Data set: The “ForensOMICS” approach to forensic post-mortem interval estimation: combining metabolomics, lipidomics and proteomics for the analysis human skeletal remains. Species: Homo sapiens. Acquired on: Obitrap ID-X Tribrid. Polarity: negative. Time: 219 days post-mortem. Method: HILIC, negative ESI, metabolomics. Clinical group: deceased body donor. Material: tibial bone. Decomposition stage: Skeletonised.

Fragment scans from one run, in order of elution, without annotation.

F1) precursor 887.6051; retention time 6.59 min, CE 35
mz,Height %
92.882,4
107.923,4
112.985,100
136.145,6
479.845,7
534.460,10
571.587,9
665.000,8
773.614,24
887.612,8

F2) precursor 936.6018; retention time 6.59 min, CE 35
mz,Height %
107.032,30
118.992,44
124.048,42
128.164,38
241.216,100
255.231,55
261.261,44
269.246,70
299.910,49
397.133,76
891.611,100

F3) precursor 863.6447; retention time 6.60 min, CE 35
mz,Height %
103.041,15
133.842,20
193.928,23
261.964,31
284.129,27
365.425,28
516.450,52
637.683,25
756.599,29
773.613,100

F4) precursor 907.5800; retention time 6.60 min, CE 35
mz,Height %
100.933,52
100.936,9
105.952,9
109.982,8
114.917,9
115.920,33
158.975,100
651.861,14

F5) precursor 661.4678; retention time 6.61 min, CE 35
mz,Height %
135.031,12
195.990,4
254.005,4
331.188,4
334.289,4
483.295,7
501.411,5
583.650,4
618.101,4
625.642,5
661.468,100

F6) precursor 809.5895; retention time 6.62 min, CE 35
mz,Height %
130.086,6
168.113,6
186.124,4
199.180,2
312.264,2
364.355,3
425.274,4
433.377,3
516.451,39
517.436,2
534.462,35
564.472,12
741.449,2
763.424,2
773.613,100
809.589,66

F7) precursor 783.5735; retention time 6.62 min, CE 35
mz,Height %
108.946,7
130.058,6
168.114,11
228.114,8
240.767,8
244.979,10
426.208,9
483.583,9
490.435,31
508.446,39
747.598,100
783.573,79

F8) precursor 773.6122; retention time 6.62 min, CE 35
mz,Height %
85.888,3
100.933,14
106.897,4
136.118,5
158.974,15
168.042,15
197.788,6
209.901,7
219.007,6
342.691,7
446.374,10
451.354,6
461.064,6
462.283,13
463.288,21
594.385,8
595.382,49
713.558,100
727.478,37

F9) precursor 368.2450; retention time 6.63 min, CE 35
mz,Height %
129.855,15
166.844,16
198.818,17
203.214,20
224.076,26
237.140,16
242.723,16
268.065,28
275.265,18
296.097,28
301.902,18
324.091,100

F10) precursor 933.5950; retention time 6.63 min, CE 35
mz,Height %
100.933,77
115.920,55
144.020,5
158.974,100
158.982,13
181.178,7
256.860,7
351.824,8
469.774,7
647.971,7
930.523,7

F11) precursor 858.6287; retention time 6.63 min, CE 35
mz,Height %
121.974,8
163.843,8
191.903,8
337.244,9
516.448,19
534.462,39
564.472,18
671.196,9
773.614,100
794.560,21

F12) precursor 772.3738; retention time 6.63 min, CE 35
mz,Height %
95.904,4
100.933,34
103.035,5
106.959,5
115.920,23
130.847,6
144.997,8
158.974,41
203.939,8
375.239,15
431.674,10
440.168,8
462.284,66
594.381,100
726.477,50

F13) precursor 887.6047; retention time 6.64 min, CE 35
mz,Height %
93.042,11
107.042,10
112.985,100
115.920,11
223.983,19
396.218,17
429.105,17
484.580,17
514.310,20
565.149,22
627.811,17
864.408,20
887.618,22

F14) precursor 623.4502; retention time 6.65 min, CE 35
mz,Height %
131.082,15
152.906,12
160.939,12
241.218,13
252.148,12
287.234,11
324.342,11
332.987,11
337.320,22
346.927,11
381.311,100

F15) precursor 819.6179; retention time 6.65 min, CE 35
mz,Height %
130.086,7
168.113,8
186.123,5
312.263,3
364.356,3
425.275,7
433.378,3
516.451,40
534.461,36
564.472,19
773.612,100

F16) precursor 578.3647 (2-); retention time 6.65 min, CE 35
mz,Height %
113.098,6
116.050,100
118.000,8
128.621,7
130.851,7
143.487,9
153.783,8
155.212,8
164.951,8
173.407,93
252.662,9
257.622,8
349.465,12
424.119,10
461.306,15
496.406,10
632.954,11
830.826,10
880.894,10

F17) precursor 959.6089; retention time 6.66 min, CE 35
mz,Height %
100.933,84
115.920,100
128.146,35
136.048,37
149.897,40
158.974,64
209.923,45
245.060,42
266.049,40
412.911,49
626.243,48
640.841,49
773.137,49
775.114,56

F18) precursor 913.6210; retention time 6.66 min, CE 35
mz,Height %
93.928,31
97.925,37
101.105,40
112.984,49
127.037,53
128.114,54
135.974,50
139.006,57
168.154,59
308.812,70
334.283,67
409.425,70
415.766,91
820.336,74
867.602,100

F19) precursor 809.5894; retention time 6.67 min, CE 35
mz,Height %
93.992,2
124.154,3
130.086,8
138.836,3
162.961,3
168.113,9
186.123,4
245.177,3
258.075,3
364.357,6
425.276,6
493.491,4
516.451,33
534.462,39
564.472,14
646.681,4
651.939,4
731.656,4
773.613,100
780.806,4
809.589,75

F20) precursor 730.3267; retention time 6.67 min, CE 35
mz,Height %
82.927,6
83.967,6
100.934,31
107.904,7
115.921,13
130.865,6
142.169,6
158.976,24
186.007,6
202.233,6
213.883,6
301.345,6
375.240,10
413.134,6
462.288,80
502.612,6
552.338,91
554.317,8
594.386,74
684.436,100

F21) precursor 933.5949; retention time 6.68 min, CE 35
mz,Height %
100.933,76
104.000,5
115.920,65
117.062,6
118.924,7
158.974,100
163.101,8
192.023,10
192.034,8
235.172,8
235.836,8
235.910,11
279.036,10
406.017,9
743.684,10
799.922,10
824.296,12

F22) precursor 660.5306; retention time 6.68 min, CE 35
mz,Height %
124.981,5
138.066,56
145.089,5
180.077,100
187.242,6
222.087,66
350.343,6
376.241,6
377.233,7
388.296,8
393.954,6
417.784,6
430.306,6
434.301,7
448.316,80
480.296,15
481.296,12
482.296,41
614.392,40
660.528,63

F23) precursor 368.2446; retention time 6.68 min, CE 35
mz,Height %
74.044,16
157.873,17
199.045,25
224.076,64
230.192,17
268.067,20
296.097,54
324.092,100

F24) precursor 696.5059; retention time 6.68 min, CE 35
mz,Height %
96.106,6
138.066,39
180.077,77
222.087,63
316.868,7
388.293,8
430.304,11
448.315,44
660.529,100

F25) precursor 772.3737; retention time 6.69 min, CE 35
mz,Height %
97.036,5
100.933,38
115.920,12
121.117,7
140.020,7
143.102,8
158.974,46
295.901,11
303.796,10
364.069,10
462.284,57
468.769,12
594.380,100
726.477,90

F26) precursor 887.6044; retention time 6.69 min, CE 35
mz,Height %
101.976,21
106.022,26
112.985,100
115.920,26
124.075,27
129.151,24
158.975,40
159.833,35
268.714,39
297.255,38
304.364,35
348.051,39
732.583,41
819.446,50
821.332,50

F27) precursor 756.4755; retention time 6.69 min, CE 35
mz,Height %
95.074,3
97.039,4
100.933,9
112.985,6
140.011,7
223.827,6
253.216,63
255.232,29
267.231,9
277.959,7
396.740,8
408.283,8
578.358,9
688.489,100
756.481,14

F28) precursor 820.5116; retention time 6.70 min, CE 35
mz,Height %
100.933,14
115.920,6
130.086,5
158.974,16
168.113,7
177.925,5
180.077,6
186.123,5
222.088,8
264.258,6
288.891,6
365.358,6
418.795,5
432.934,5
448.317,8
516.449,13
517.454,31
534.462,7
535.465,21
565.476,16
660.525,9
774.616,100

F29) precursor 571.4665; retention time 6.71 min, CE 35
mz,Height %
393.231,100
394.091,68
413.851,54
525.331,78
545.957,60

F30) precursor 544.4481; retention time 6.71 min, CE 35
mz,Height %
89.897,8
145.946,7
184.043,12
226.919,5
279.987,5
375.239,9
480.295,65
498.306,100

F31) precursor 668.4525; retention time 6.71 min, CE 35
mz,Height %
100.933,100
112.985,43
115.920,42
132.080,25
158.975,82
286.243,24
513.620,27
517.996,22
596.106,30

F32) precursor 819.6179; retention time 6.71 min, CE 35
mz,Height %
130.086,7
168.113,7
186.124,4
224.254,3
257.732,3
364.356,5
425.273,3
433.376,5
516.451,41
534.462,31
564.472,14
617.865,3
683.514,4
773.612,100

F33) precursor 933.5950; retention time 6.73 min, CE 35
mz,Height %
97.034,11
100.933,31
101.879,13
103.124,13
115.920,22
156.884,19
158.975,100
174.861,19
176.804,22
187.156,20
189.185,25
197.243,19
223.076,20
455.760,23
547.501,23

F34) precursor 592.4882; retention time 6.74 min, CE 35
mz,Height %
81.961,94
101.072,94
164.897,81
191.248,81
485.293,100
508.471,97
564.552,90
588.081,84

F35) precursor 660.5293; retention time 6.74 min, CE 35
mz,Height %
84.059,5
138.066,28
180.077,100
222.087,56
253.216,7
377.242,4
388.293,5
448.316,58
464.286,5
480.296,8
481.297,9
482.295,31
569.842,5
614.392,35
620.470,4
660.530,93

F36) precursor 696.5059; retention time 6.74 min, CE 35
mz,Height %
82.892,9
84.008,15
90.096,10
138.066,25
140.032,9
153.936,9
180.077,41
222.087,26
249.008,9
414.733,10
448.316,16
449.318,13
661.533,100

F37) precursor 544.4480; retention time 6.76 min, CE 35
mz,Height %
93.971,6
163.860,6
282.865,8
375.237,10
462.282,9
480.295,65
498.306,100
514.300,6

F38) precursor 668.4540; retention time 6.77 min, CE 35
mz,Height %
100.933,100
112.985,26
115.920,58
140.006,7
141.000,7
158.975,97
182.991,6
186.907,7
350.222,6
519.976,7
662.540,7

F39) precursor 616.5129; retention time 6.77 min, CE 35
mz,Height %
109.943,2
156.950,2
164.167,2
165.130,2
184.912,2
225.221,11
255.232,4
267.232,4
271.226,10
314.268,11
322.147,3
326.270,4
375.238,15
446.402,2
462.285,8
480.295,87
552.334,3
554.313,6
570.345,46
570.508,100

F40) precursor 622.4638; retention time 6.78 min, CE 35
mz,Height %
76.894,17
107.090,19
112.985,100
297.737,18
407.736,19
524.517,21
570.776,20
587.591,17
618.105,18

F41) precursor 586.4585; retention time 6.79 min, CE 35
mz,Height %
87.081,32
93.885,42
339.905,32
403.126,32
480.294,48
540.352,84
540.492,100
550.484,75

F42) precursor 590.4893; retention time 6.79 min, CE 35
mz,Height %
76.884,10
83.083,10
101.917,9
112.985,13
206.831,10
326.133,11
342.301,17
362.353,11
554.512,12
575.186,12
590.490,100

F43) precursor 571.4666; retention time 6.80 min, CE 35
mz,Height %
121.144,38
180.988,41
272.925,44
287.267,46
311.315,38
392.236,46
393.232,91
397.808,40
405.070,38
437.762,42
495.456,48
525.328,100
560.406,41

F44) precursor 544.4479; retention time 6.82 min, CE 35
mz,Height %
139.073,5
143.891,5
147.089,6
168.129,7
184.042,10
272.150,5
375.239,13
391.231,8
462.284,8
480.295,76
498.306,100
506.542,5

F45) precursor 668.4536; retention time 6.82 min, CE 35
mz,Height %
100.933,96
112.985,67
115.920,47
138.030,16
158.975,100
193.068,24
246.919,18
283.922,17
342.888,20
421.453,19
655.830,20

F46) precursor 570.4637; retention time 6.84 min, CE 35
mz,Height %
111.127,17
186.236,16
391.232,50
392.235,100
402.781,18
429.157,18
480.297,23
524.333,61

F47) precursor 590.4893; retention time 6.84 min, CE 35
mz,Height %
94.963,20
103.979,21
116.114,24
122.003,24
146.817,21
256.889,19
256.934,22
271.781,18
415.248,22
435.944,21
457.081,22
590.490,100

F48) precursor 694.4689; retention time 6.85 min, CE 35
mz,Height %
100.933,84
115.920,35
158.974,100
192.214,13
535.163,15
578.198,12
597.503,13
630.521,14

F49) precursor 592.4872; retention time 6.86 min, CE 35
mz,Height %
82.099,11
92.975,12
123.085,11
155.923,11
194.827,11
195.138,26
219.138,18
223.133,52
247.132,14
263.127,12
266.077,13
280.762,10
291.123,27
323.149,100
338.857,12
547.912,11

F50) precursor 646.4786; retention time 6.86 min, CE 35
mz,Height %
112.985,100
113.099,37
166.159,33
175.942,29
213.875,29
276.345,30
380.051,39
480.295,67
612.390,68
614.224,35
638.398,37

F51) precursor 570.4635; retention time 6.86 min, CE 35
mz,Height %
124.040,79
151.865,64
159.834,77
164.926,68
197.077,70
304.791,86
309.342,74
322.798,71
326.881,67
363.979,68
434.369,68
480.296,81
526.334,100

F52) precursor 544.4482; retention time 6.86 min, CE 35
mz,Height %
103.864,6
184.042,7
305.043,7
375.236,16
391.233,10
401.107,6
462.283,8
480.295,86
498.306,100

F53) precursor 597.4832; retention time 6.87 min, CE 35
mz,Height %
85.907,32
408.907,45
458.659,35
467.943,33
521.437,37
540.403,36
552.494,100
553.650,39

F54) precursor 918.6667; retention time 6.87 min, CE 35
mz,Height %
96.959,2
102.073,2
102.077,2
142.074,1
146.179,1
153.921,1
176.121,1
230.240,1
231.118,1
263.268,1
277.749,1
278.088,1
284.769,1
407.995,1
446.694,1
616.798,1
634.434,4
635.417,3
662.428,9
692.147,1
918.666,100

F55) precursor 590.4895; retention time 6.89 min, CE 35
mz,Height %
190.191,36
230.051,39
334.327,38
355.954,37
371.837,37
410.013,38
590.490,100

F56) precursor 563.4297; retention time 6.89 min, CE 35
mz,Height %
78.887,23
100.933,49
139.076,40
158.975,63
167.070,39
280.131,23
352.084,21
563.428,100

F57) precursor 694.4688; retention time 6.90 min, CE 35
mz,Height %
100.933,100
115.920,46
158.974,87
184.044,14
246.729,16
262.018,18
541.878,20

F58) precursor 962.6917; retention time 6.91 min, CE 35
mz,Height %
96.959,3
100.114,1
106.965,2
106.969,2
107.863,1
109.882,1
129.154,1
151.856,2
183.163,2
255.836,2
287.235,2
325.192,2
386.438,2
518.792,2
661.433,5
688.120,2
697.667,2
706.453,19
962.692,100

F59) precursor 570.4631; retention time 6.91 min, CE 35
mz,Height %
112.959,18
145.902,18
158.907,18
223.968,17
313.993,21
325.160,19
378.880,19
391.232,34
392.234,77
461.116,18
524.332,100

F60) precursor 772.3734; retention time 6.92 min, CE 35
mz,Height %
100.933,37
106.905,5
112.985,5
115.920,28
158.974,41
185.835,7
279.982,8
321.172,7
457.304,9
462.284,96
485.514,8
532.848,9
539.164,9
594.382,100
726.477,62
763.476,8

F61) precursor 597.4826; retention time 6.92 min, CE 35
mz,Height %
77.982,76
79.936,62
121.147,69
129.055,75
167.104,74
169.193,77
181.793,73
184.013,64
201.887,83
242.126,79
370.297,81
441.411,90
531.878,79
552.494,100
569.055,74
584.108,92

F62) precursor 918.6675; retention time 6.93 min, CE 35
mz,Height %
96.959,4
102.077,2
107.886,2
121.938,2
133.967,3
144.189,3
203.138,3
211.256,3
241.991,3
360.813,3
579.138,3
631.112,3
634.434,4
635.414,5
662.426,7
918.665,100

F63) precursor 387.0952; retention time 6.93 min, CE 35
mz,Height %
92.058,47
100.912,48
149.009,48
165.040,100
328.953,48
